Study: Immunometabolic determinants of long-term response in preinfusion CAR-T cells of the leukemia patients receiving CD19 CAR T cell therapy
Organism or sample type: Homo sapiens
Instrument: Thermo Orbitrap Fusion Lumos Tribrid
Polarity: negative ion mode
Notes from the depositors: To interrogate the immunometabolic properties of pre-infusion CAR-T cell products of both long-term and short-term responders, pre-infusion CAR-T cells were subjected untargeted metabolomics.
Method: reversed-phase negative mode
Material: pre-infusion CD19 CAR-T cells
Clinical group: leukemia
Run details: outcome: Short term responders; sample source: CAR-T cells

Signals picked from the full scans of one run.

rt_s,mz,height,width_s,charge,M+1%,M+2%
441,202.122,6.8e4,23,-,-,-
441,333.055,5.1e4,23,-,-,-
441,248.980,1.7e5,22,-,-,-
441,277.010,1.4e5,54,-,-,-
441,297.017,1.2e5,74,-,-,-
441,207.006,5.6e4,15,-,-,-
441,331.040,5.6e4,27,-,-,-
442,315.182,2.0e5,3,-,-,-
442,297.047,1.8e5,3,-,-,-
442,227.129,1.6e5,3,-,-,-
442,201.681,7.4e4,4,-,-,-
442,183.140,5.1e4,2,-,-,-
442,202.109,1.3e5,18,-,-,-
442,202.116,9.3e4,4,-,-,-
443,251.093,2.8e5,3,-,-,-
443,178.994,1.5e5,13,-,-,-
443,260.980,1.0e5,37,-,-,-
443,335.034,8.3e4,62,-,-,-
443,291.027,5.5e4,38,-,-,-
443,201.073,4.4e4,6,-,-,-
443,353.024,1.8e5,64,-,-,-
443,231.006,1.7e5,52,-,-,-
443,269.022,1.3e5,38,-,-,-
443,249.016,1.2e5,45,-,-,-
443,221.004,7.8e4,124,-,-,-
443,217.009,7.2e4,64,-,-,-
443,174.999,6.2e4,13,-,-,-
444,229.010,2.8e5,33,-,-,-
444,292.986,1.6e5,63,-,-,-
444,166.051,1.4e5,3,-,-,-
444,229.144,5.1e4,6,-,-,-
444,356.024,4.9e4,17,-,-,-
444,439.042,4.6e4,25,-,-,-
445,162.999,9.8e4,5,-,-,-
446,214.994,3.2e5,35,-,-,-
446,226.995,2.0e5,69,-,-,-
446,342.008,5.2e4,30,-,-,-
446,140.996,5.3e4,29,-,-,-
447,154.993,1.3e5,37,-,-,-
447,285.208,1.2e5,12,-,-,-
447,289.029,8.9e4,39,-,-,-
447,265.143,8.4e4,2,-,-,-
447,239.014,6.3e4,16,-,-,-
447,199.020,5.0e4,31,-,-,-
447,259.001,2.9e5,32,-,-,-
447,365.024,1.8e5,72,-,-,-
447,808.312,1.4e5,12,-,-,-
447,351.046,1.0e5,38,-,-,-
447,275.013,9.9e4,62,-,-,-
448,339.008,3.4e5,72,-,-,-
448,262.995,2.7e5,58,-,-,-
448,188.998,1.0e5,148,-,-,-
448,283.192,6.7e4,17,-,-,-
448,236.996,2.4e5,47,-,-,-
448,257.004,1.3e5,49,-,-,-
448,285.017,1.2e5,84,-,-,-
448,284.981,1.1e5,19,-,-,-
448,253.011,1.0e5,112,-,-,-
448,201.999,9.0e4,12,-,-,-
448,297.047,8.2e4,2,-,-,-
448,243.025,5.2e4,30,-,-,-
448,541.015,5.0e4,22,-,-,-
449,319.002,2.7e5,91,-,-,-
449,337.030,2.3e5,48,-,-,-
449,193.009,5.0e4,36,-,-,-
450,202.048,1.8e5,3,-,-,-
450,373.047,5.9e4,2,-,-,-
450,539.036,4.5e4,5,-,-,-
450,236.980,2.4e5,4,-,-,-
450,162.983,5.3e4,10,-,-,-
451,252.975,8.2e4,3,-,-,-
451,299.033,4.8e4,36,-,-,-
451,197.022,7.1e4,3,-,-,-
452,267.007,2.5e5,52,-,-,-
452,289.010,1.9e5,54,-,-,-
452,201.682,1.5e5,3,-,-,-
452,251.012,1.2e5,44,-,-,-
452,257.176,5.9e4,4,-,-,-
452,287.013,3.2e5,36,-,-,-
452,272.997,3.0e5,49,-,-,-
452,252.991,2.1e5,64,-,-,-
452,288.992,2.0e5,73,-,-,-
452,235.000,1.8e5,66,-,-,-
452,219.006,1.2e5,61,-,-,-
452,281.022,9.7e4,36,-,-,-
452,271.019,9.2e4,49,-,-,-
452,400.988,4.9e4,9,-,-,-
453,335.014,2.3e5,67,-,-,-
453,209.155,1.9e5,3,-,-,-
453,199.000,7.7e4,61,-,-,-
453,480.994,5.0e4,4,-,-,-
454,251.096,3.2e5,4,-,-,-
454,253.145,1.9e5,3,-,-,-
454,294.983,1.8e5,10,-,-,-
454,329.023,1.1e5,52,-,-,-
454,245.021,7.1e4,44,-,-,-
454,316.948,5.6e4,91,-,-,-
454,306.007,4.9e4,3,-,-,-
454,225.015,4.4e4,22,-,-,-
454,316.987,2.9e5,20,-,-,-
454,230.987,2.3e5,7,-,-,-
454,202.109,1.2e5,6,-,-,-
454,808.286,9.0e4,5,-,-,-
454,270.208,5.8e4,2,-,-,-
454,259.020,5.5e4,41,-,-,-
455,242.987,2.5e5,37,-,-,-
455,326.989,2.7e5,34,-,-,-
455,369.036,2.0e5,43,-,-,-
455,390.985,4.9e4,5,-,-,-
455,388.988,4.5e4,6,-,-,-
456,318.983,3.4e5,28,-,-,-
456,317.023,1.2e5,73,-,-,-
456,322.978,5.9e4,9,-,-,-
456,202.125,5.5e4,7,-,-,-
456,365.061,4.7e4,5,-,-,-
456,315.008,2.4e5,60,-,-,-
456,286.977,1.4e5,5,-,-,-
456,379.040,9.3e4,45,-,-,-
456,207.006,6.7e4,8,-,-,-
456,356.024,5.0e4,4,-,-,-
457,280.986,3.0e5,42,-,-,-
457,281.003,2.8e5,41,-,-,-
457,296.980,2.3e5,7,-,-,-
457,808.313,1.4e5,7,-,-,-
457,301.029,8.4e4,41,-,-,-
457,525.040,5.5e4,17,-,-,-
457,511.042,5.1e4,3,-,-,-
457,357.037,5.0e4,17,-,-,-
457,503.037,4.7e4,5,-,-,-
457,525.002,4.6e4,4,-,-,-
457,248.996,2.8e5,39,-,-,-
457,309.017,1.2e5,52,-,-,-
457,453.039,4.8e4,4,-,-,-
457,535.005,4.5e4,4,-,-,-
458,383.015,2.9e5,70,-,-,-
458,587.309,1.1e5,2,-,-,-
458,159.067,5.8e4,9,-,-,-
458,521.046,5.0e4,3,-,-,-
459,299.013,2.2e5,48,-,-,-
459,342.984,1.7e5,8,-,-,-
459,202.112,1.6e5,11,-,-,-
459,527.017,5.7e4,7,-,-,-
459,502.998,5.5e4,5,-,-,-
459,458.991,5.2e4,8,-,-,-
459,202.134,4.9e4,3,-,-,-
459,274.995,2.0e5,71,-,-,-
459,808.286,9.9e4,3,-,-,-
459,310.978,6.8e4,8,-,-,-
459,323.033,5.5e4,22,-,-,-
459,409.109,5.0e4,3,-,-,-
460,307.019,2.5e5,24,-,-,-
460,383.052,1.0e5,31,-,-,-
460,363.046,6.4e4,34,-,-,-
460,287.223,6.0e4,5,-,-,-
461,332.999,3.2e5,47,-,-,-
461,319.020,2.2e5,31,-,-,-
461,349.030,1.1e5,59,-,-,-
461,195.045,4.5e4,5,-,-,-
461,118.925,4.4e4,4,-,-,-
461,385.031,1.7e5,58,-,-,-
461,261.016,1.5e5,42,-,-,-
461,248.961,7.8e4,129,-,-,-
461,128.997,7.0e4,71,-,-,-
461,173.003,5.8e4,116,-,-,-
461,333.036,5.3e4,6,-,-,-
461,831.597,5.0e4,7,-,-,-
461,551.018,4.9e4,16,-,-,-
461,475.041,4.7e4,6,-,-,-
462,244.985,1.7e5,40,-,-,-
462,293.004,1.6e5,74,-,-,-
462,356.980,6.6e4,10,-,-,-
462,533.007,6.3e4,6,-,-,-
462,487.043,5.6e4,35,-,-,-
462,343.039,5.4e4,4,-,-,-
462,579.050,4.5e4,6,-,-,-
463,202.109,2.5e5,2,-,-,-
464,346.995,2.9e5,59,-,-,-
464,295.001,2.3e5,50,-,-,-
464,272.980,4.7e4,5,-,-,-
464,254.987,2.9e5,35,-,-,-
464,336.993,2.6e5,56,-,-,-
464,348.993,2.0e5,63,-,-,-
464,339.026,1.4e5,39,-,-,-
464,341.024,1.3e5,41,-,-,-
464,342.008,5.5e4,5,-,-,-
464,357.037,5.2e4,2,-,-,-
465,473.284,2.3e5,38,-,-,-
465,306.983,1.5e5,16,-,-,-
465,391.041,7.8e4,32,-,-,-
465,389.043,5.0e4,5,-,-,-
465,347.014,2.3e5,53,-,-,-
465,367.021,2.1e5,47,-,-,-
465,397.031,2.1e5,50,-,-,-
465,202.115,1.6e5,15,-,-,-
465,328.987,1.5e5,24,-,-,-
465,381.036,1.4e5,46,-,-,-
465,180.067,1.4e5,3,-,-,-
465,361.030,1.1e5,53,-,-,-
465,411.047,9.8e4,38,-,-,-
465,575.037,6.0e4,7,-,-,-
